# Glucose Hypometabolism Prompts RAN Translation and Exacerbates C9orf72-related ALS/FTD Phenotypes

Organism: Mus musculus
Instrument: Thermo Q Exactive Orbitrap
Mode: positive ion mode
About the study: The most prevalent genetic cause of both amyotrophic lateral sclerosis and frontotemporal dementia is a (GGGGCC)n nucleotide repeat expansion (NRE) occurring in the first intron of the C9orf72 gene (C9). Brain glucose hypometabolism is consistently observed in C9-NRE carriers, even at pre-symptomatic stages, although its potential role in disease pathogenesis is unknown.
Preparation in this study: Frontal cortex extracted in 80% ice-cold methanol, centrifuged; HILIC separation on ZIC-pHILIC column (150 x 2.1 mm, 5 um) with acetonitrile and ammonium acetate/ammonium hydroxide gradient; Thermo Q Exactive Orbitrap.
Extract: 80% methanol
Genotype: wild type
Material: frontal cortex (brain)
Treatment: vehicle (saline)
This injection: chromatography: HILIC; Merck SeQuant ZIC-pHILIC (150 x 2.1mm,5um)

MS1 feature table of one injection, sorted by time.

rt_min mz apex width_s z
5.96 357.212 3.8e4 12 -
5.96 194.084 3.6e4 28 -
5.96 132.076 3.6e4 22 -
5.96 162.008 3.4e4 30 -
5.96 83.058 3.3e4 71 -
5.96 188.035 3.2e4 6 -
5.96 184.108 2.8e4 22 -
5.96 327.066 2.6e4 10 -
5.96 158.110 2.5e4 10 -
5.96 275.102 2.5e4 10 -
5.96 242.151 2.4e4 13 -
5.96 117.065 2.3e4 102 -
5.96 213.113 2.2e4 35 -
5.96 184.133 2.1e4 13 -
5.96 478.145 2.1e4 10 -
5.98 144.982 3.6e5 45 1
5.98 270.147 1.4e5 12 -
5.98 268.131 1.2e5 10 -
5.98 189.123 1.2e5 14 -
5.98 186.123 1.2e5 66 -
5.98 247.110 1.0e5 12 -
5.98 148.112 8.7e4 19 -
5.98 208.093 5.1e4 9 -
5.98 169.097 4.9e4 28 -
5.98 255.133 4.9e4 12 -
5.98 113.034 4.2e4 13 -
5.98 160.169 3.1e4 22 -
5.98 316.186 2.9e4 13 -
5.98 100.039 2.8e4 54 -
5.98 126.074 2.3e4 15 -
5.98 175.118 2.2e4 12 -
5.98 405.198 2.1e4 14 -
5.98 771.160 2.1e4 6 -
6.00 112.087 2.2e5 32 -
6.00 103.086 8.1e4 28 -
6.00 119.089 5.8e4 59 -
6.00 154.122 2.9e4 61 -
6.00 245.076 2.9e4 10 -
6.00 187.107 2.1e4 30 -
6.03 334.142 5.8e4 13 -
6.03 298.114 3.9e4 12 -
6.03 322.106 3.1e4 9 -
6.03 140.081 2.8e4 71 -
6.03 257.148 2.7e4 21 -
6.03 327.114 2.3e4 5 -
6.05 215.138 2.0e5 14 1
6.05 291.043 1.6e5 10 -
6.05 368.136 7.9e4 13 -
6.05 147.076 2.6e4 23 -
6.05 231.133 2.3e4 27 -
6.05 212.084 2.3e4 18 -
6.05 181.097 2.2e4 54 -
6.07 167.125 8.3e4 35 -
6.07 134.117 5.0e4 14 -
6.07 200.106 4.0e4 21 -
6.07 255.080 2.6e4 9 -
6.07 198.127 2.6e4 22 -
6.07 367.140 2.4e4 8 -
6.07 269.148 2.2e4 13 -
6.09 250.104 3.4e5 14 1
6.09 74.096 3.3e5 14 -
6.09 121.039 1.8e5 12 -
6.09 215.069 1.0e5 9 1
6.09 203.124 8.8e4 8 -
6.09 172.169 7.4e4 84 -
6.09 232.049 5.0e4 12 -
6.09 414.120 4.9e4 8 -
6.09 193.087 4.4e4 6 -
6.09 89.071 3.8e4 23 -
6.09 413.124 3.5e4 8 -
6.09 209.117 3.2e4 6 -
6.09 143.117 3.1e4 54 -
6.09 143.092 2.8e4 9 -
6.09 156.102 2.6e4 33 -
6.09 237.051 2.6e4 6 -
6.09 260.160 2.5e4 11 -
6.09 315.102 2.3e4 6 -
6.09 193.133 2.1e4 35 -
6.11 310.146 3.6e5 6 1
6.11 102.066 3.0e5 11 -
6.11 404.141 1.8e5 10 1
6.11 309.150 1.6e5 9 -
6.11 210.114 1.3e5 9 -
6.11 314.087 1.3e5 10 -
6.11 269.062 9.3e4 12 -
6.11 132.065 8.7e4 17 -
6.11 159.020 8.5e4 9 -
6.11 313.090 6.9e4 9 -
6.11 209.078 5.8e4 8 -
6.11 189.073 5.6e4 12 -
6.11 351.173 5.4e4 6 -
6.11 269.160 4.3e4 13 -
6.11 239.101 4.1e4 9 -
6.11 200.127 3.9e4 13 -
6.11 145.097 3.3e4 36 -
6.11 239.993 3.3e4 6 -
6.11 308.153 3.1e4 5 -
6.11 175.045 3.0e4 10 -
6.11 243.170 2.3e4 17 -
6.11 161.031 2.2e4 18 -
6.13 137.039 3.4e5 11 -
6.13 137.037 1.3e5 17 -
6.13 276.180 1.1e5 13 1
6.13 231.170 5.9e4 13 -
6.13 176.164 5.2e4 19 -
6.13 142.086 4.8e4 52 -
6.13 176.128 4.2e4 22 -
6.13 272.099 3.6e4 10 -
6.13 193.100 3.5e4 9 -
6.13 172.097 2.8e4 22 -
6.13 128.082 2.6e4 27 -
6.15 88.075 2.4e5 17 -
6.15 286.175 4.1e4 15 -
6.15 313.186 3.8e4 8 -
6.15 224.113 3.3e4 11 -
6.15 187.180 3.0e4 44 -
6.15 147.055 2.6e4 28 -
6.15 134.071 2.6e4 29 -
6.15 168.113 2.5e4 19 -
6.15 127.111 2.4e4 31 -
6.15 155.056 2.3e4 10 -
6.18 74.096 3.5e5 5 -
6.18 176.999 2.8e5 18 -
6.18 202.991 8.3e4 23 -
6.18 259.164 8.0e4 10 -
6.18 160.061 7.5e4 11 -
6.18 307.150 5.7e4 18 -
6.18 84.081 5.1e4 82 -
6.18 247.096 5.1e4 38 -
6.18 171.076 4.7e4 52 -
6.18 209.101 2.8e4 5 -
6.18 199.107 2.4e4 35 -
6.20 154.072 3.6e5 14 1
6.20 160.024 2.2e5 17 -
6.20 252.144 1.3e5 14 -
6.20 201.051 7.9e4 18 -
6.20 167.081 7.1e4 68 -
6.20 119.035 6.3e4 13 -
6.20 164.143 5.7e4 72 -
6.20 175.998 5.2e4 18 -
6.20 274.080 3.2e4 11 -
6.20 317.016 2.4e4 17 -
6.20 129.138 2.4e4 28 -
6.20 175.009 2.1e4 6 -
6.22 222.036 1.5e5 14 -
6.22 180.101 1.3e5 19 1
6.22 296.062 1.3e5 11 -
6.22 196.983 1.3e5 17 -
6.22 99.055 1.2e5 14 -
6.22 137.054 9.4e4 13 -
6.22 159.022 8.9e4 11 -
6.22 137.035 7.4e4 11 -
6.22 174.091 6.0e4 23 -
6.22 244.132 4.0e4 20 -
6.22 207.159 3.8e4 81 -
6.22 231.083 3.5e4 6 -
6.22 392.096 3.0e4 13 -
6.22 152.081 2.8e4 64 -
6.22 224.185 2.5e4 52 -
6.22 235.013 2.3e4 10 -
6.24 208.133 9.9e4 36 -
6.24 159.021 9.7e4 17 -
6.24 371.051 9.2e4 10 -
6.24 339.029 6.9e4 15 -
6.24 276.039 6.7e4 18 -
6.24 228.231 4.7e4 85 -
6.24 453.085 3.9e4 9 -
6.24 159.036 3.8e4 9 -
6.24 224.038 3.8e4 9 -
6.24 238.143 3.0e4 20 -
6.24 537.067 2.5e4 8 -
6.24 383.133 2.5e4 10 -
6.24 218.965 2.4e4 19 -
6.24 179.069 2.4e4 11 -
6.24 393.032 2.4e4 13 -
6.26 74.096 3.6e5 27 -
6.26 317.047 1.8e5 11 -
6.26 164.107 1.7e5 22 -
6.26 222.148 7.3e4 43 -
6.26 370.114 4.2e4 13 -
6.26 567.141 3.8e4 8 -
6.26 355.073 2.9e4 13 -
6.26 279.068 2.8e4 16 -
6.26 333.021 2.6e4 9 -
6.26 475.067 2.3e4 6 -
6.28 219.133 3.9e4 26 -
6.30 159.022 7.4e4 8 -
6.30 137.107 3.5e4 73 -
6.30 182.012 3.3e4 15 -
6.30 131.118 3.2e4 38 -
6.32 127.123 1.2e5 18 -
6.32 186.091 6.2e4 20 -
6.32 178.086 5.9e4 14 -
6.32 189.102 2.3e4 16 -
6.34 127.050 3.3e4 27 -
6.34 75.100 2.1e4 24 -
6.37 122.096 3.2e5 43 -
6.37 200.034 2.0e5 18 1
6.37 184.056 8.3e4 18 1
6.37 244.088 4.1e4 18 -
6.37 134.060 2.2e4 26 -
6.39 121.072 1.9e5 10 -
6.39 165.102 1.6e5 21 1
6.39 225.082 5.9e4 20 -
6.39 240.133 2.9e4 14 -
6.39 286.150 2.3e4 16 -
6.41 179.125 2.3e5 35 -
6.41 203.062 7.6e4 15 -
6.41 185.107 5.2e4 22 -
6.41 219.039 4.6e4 13 -
6.43 202.154 3.1e5 13 1
6.43 241.060 1.5e5 18 1
6.43 260.066 3.0e4 13 -
6.43 123.099 2.9e4 21 -
6.46 112.050 1.2e5 26 -
6.46 228.097 5.5e4 22 -
6.46 106.065 2.1e4 24 -
6.48 322.909 5.3e4 32 -
6.48 217.104 4.0e4 27 -
6.48 209.078 2.3e4 12 -
6.50 144.095 2.7e4 9 -
6.50 119.060 2.4e4 80 -
6.50 163.125 2.3e4 20 -
6.50 225.033 2.2e4 13 -
6.50 144.108 2.2e4 8 -
6.52 189.123 5.8e4 12 -
6.52 144.107 2.6e4 7 -
6.54 139.097 2.3e5 15 1
6.54 120.102 1.8e5 13 -
6.54 149.107 9.4e4 22 -
6.54 244.111 7.3e4 13 -
6.54 174.112 4.8e4 14 -
6.54 125.090 4.7e4 87 -
6.54 140.070 3.1e4 22 -
6.54 127.061 3.0e4 40 -
6.54 196.123 2.9e4 9 -
6.54 240.159 2.9e4 27 -
6.54 167.117 2.5e4 59 -
6.54 260.159 2.2e4 12 -
6.57 186.098 3.3e5 12 -
6.57 243.170 2.3e5 9 1
6.57 222.129 4.4e4 13 -
6.57 173.078 4.0e4 12 -
6.57 256.096 2.9e4 10 -
6.57 135.055 2.8e4 41 -
6.57 98.059 2.2e4 29 -
6.59 302.124 1.8e5 9 1
6.59 401.249 1.6e5 10 1
6.59 174.098 1.5e5 9 -
6.59 141.065 7.5e4 16 -
6.59 270.147 6.6e4 9 -
6.59 363.705 6.1e4 17 -
6.59 167.082 6.0e4 8 -
6.59 226.023 4.7e4 10 -
6.59 194.102 4.2e4 12 -
6.59 286.035 2.5e4 8 -
6.59 161.117 2.4e4 40 -
6.59 83.063 2.3e4 16 -
6.59 240.108 2.3e4 6 -
6.59 393.296 2.1e4 16 -
6.61 210.049 3.3e5 13 1
6.61 118.065 1.8e5 12 1
6.61 190.086 1.2e5 14 -
6.61 149.059 7.1e4 12 -
6.61 131.049 6.4e4 10 -
6.61 103.054 5.9e4 14 -
6.61 397.110 5.5e4 8 -
6.61 230.094 4.8e4 25 -
6.61 158.081 4.1e4 8 -
6.61 110.060 3.9e4 34 -
6.61 142.097 3.7e4 6 -
6.61 132.076 3.3e4 10 -
6.61 392.286 2.9e4 20 -
6.61 412.167 2.9e4 8 -
6.61 147.076 2.7e4 13 -
6.61 177.110 2.7e4 26 -
6.61 232.169 2.5e4 21 -
6.61 162.008 2.4e4 22 -
6.61 172.075 2.3e4 14 -
6.61 106.050 2.2e4 38 -
6.61 156.080 2.1e4 18 -
6.61 300.106 2.1e4 8 -
6.63 144.982 3.9e5 12 1
6.63 144.080 1.7e5 12 1
6.63 86.096 1.5e5 87 -
6.63 164.091 8.7e4 9 -
6.63 222.004 8.6e4 21 -
6.63 212.102 5.0e4 10 -
6.63 169.060 3.8e4 10 -
6.63 250.042 3.6e4 12 -
6.63 265.176 3.2e4 23 -
6.63 161.107 3.1e4 14 -
6.63 289.102 2.6e4 9 -
6.63 327.062 2.4e4 9 -
6.63 164.070 2.3e4 23 -
6.63 262.981 2.2e4 21 -
6.63 217.153 2.1e4 5 -
6.65 151.144 2.6e5 10 -
6.65 139.123 5.2e4 18 -
6.65 141.102 4.3e4 14 -
6.65 170.081 3.4e4 25 -
6.65 364.206 3.3e4 16 -
6.65 215.138 3.1e4 17 -
6.65 132.096 2.6e4 9 -
6.65 181.097 2.1e4 20 -
6.67 185.064 1.7e5 13 -
6.67 117.102 5.7e4 29 -
6.67 292.052 5.0e4 14 -
6.67 207.077 3.3e4 6 -
6.67 127.061 2.7e4 10 -
6.69 128.953 1.5e5 32 -
6.69 208.990 4.1e4 28 -
6.69 134.081 3.1e4 33 -
6.69 354.284 3.0e4 13 -
6.72 176.107 1.9e5 24 -
6.72 100.112 7.7e4 30 -
6.72 212.148 4.5e4 13 -
6.74 204.138 3.4e5 14 -
6.74 85.028 2.3e5 4 -
6.74 181.162 1.1e5 218 -
6.74 102.091 1.0e5 6 -
6.74 182.031 8.1e4 22 -
6.74 185.091 3.7e4 6 -
6.76 226.104 3.1e5 11 -
6.78 145.049 2.6e5 15 -
6.78 132.107 1.2e5 6 -
6.78 198.168 7.3e4 89 -
6.78 144.927 6.7e4 10 -
6.78 536.164 5.9e4 62 -
6.78 610.182 5.5e4 85 1
6.78 146.018 4.9e4 27 -
6.78 407.237 4.8e4 8 -
6.80 205.104 3.0e5 11 -
6.80 85.028 2.4e5 8 -
6.80 176.065 1.6e5 10 -
6.80 228.082 8.3e4 6 -
6.80 161.070 2.1e4 11 -
6.82 243.060 2.7e5 11 -
6.82 174.148 8.9e4 23 -
6.82 258.068 4.8e4 8 -
6.82 79.989 4.6e4 6 -
6.84 208.153 9.9e4 16 -
6.84 231.060 8.8e4 10 -
6.84 106.086 8.3e4 13 -
6.84 204.186 5.9e4 8 -
6.84 268.139 5.4e4 11 -
6.86 204.104 1.3e5 16 -
6.86 160.096 1.2e5 13 -
6.86 133.099 8.2e4 10 -
6.86 204.183 6.3e4 17 -
6.86 185.114 5.4e4 10 -
6.88 119.083 2.2e5 6 -
6.91 321.201 1.8e5 10 1
6.91 269.106 1.1e5 40 -
6.91 186.112 8.2e4 13 -
6.91 495.165 6.9e4 8 -
6.91 224.127 5.9e4 36 -
6.91 230.139 5.3e4 9 -
6.91 185.091 4.4e4 12 -
6.91 363.705 4.1e4 6 -
6.93 111.055 1.4e5 220 -
6.93 118.078 1.2e5 12 -
6.93 154.086 9.9e4 23 -
6.93 88.112 9.5e4 15 -
6.93 193.154 7.5e4 11 -
6.93 217.118 6.4e4 9 -
6.93 89.059 6.2e4 93 -
6.93 134.027 5.8e4 11 -
6.93 209.077 5.3e4 7 -
6.93 449.057 4.6e4 13 -
6.93 265.176 3.6e4 5 -
6.93 427.106 2.1e4 9 -
6.95 118.079 2.3e5 12 -
6.95 313.051 2.3e5 23 -
6.95 191.048 1.2e5 14 -
6.95 118.076 1.2e5 10 -
6.95 176.147 7.9e4 9 -
6.95 112.075 7.1e4 29 -
6.95 499.139 5.5e4 9 -
6.95 144.065 5.3e4 11 -
6.95 156.042 4.2e4 10 -
6.95 334.101 2.2e4 10 -
6.97 140.068 3.8e5 11 -
6.97 108.080 1.5e5 35 -
6.97 288.191 1.3e5 10 -
6.97 408.081 9.0e4 16 -
6.97 408.148 6.6e4 6 -
6.97 250.050 5.0e4 16 -
6.97 230.230 2.6e4 10 -
6.97 231.144 2.6e4 10 -
6.97 175.107 2.3e4 10 -
6.97 98.060 2.1e4 11 -
6.99 151.096 1.7e5 100 -
6.99 218.138 1.5e5 12 -
6.99 177.136 1.5e5 11 -
6.99 269.100 1.2e5 13 -
6.99 386.165 1.1e5 7 -
6.99 124.075 7.4e4 14 -
6.99 342.176 6.2e4 11 -
6.99 635.134 5.7e4 9 -
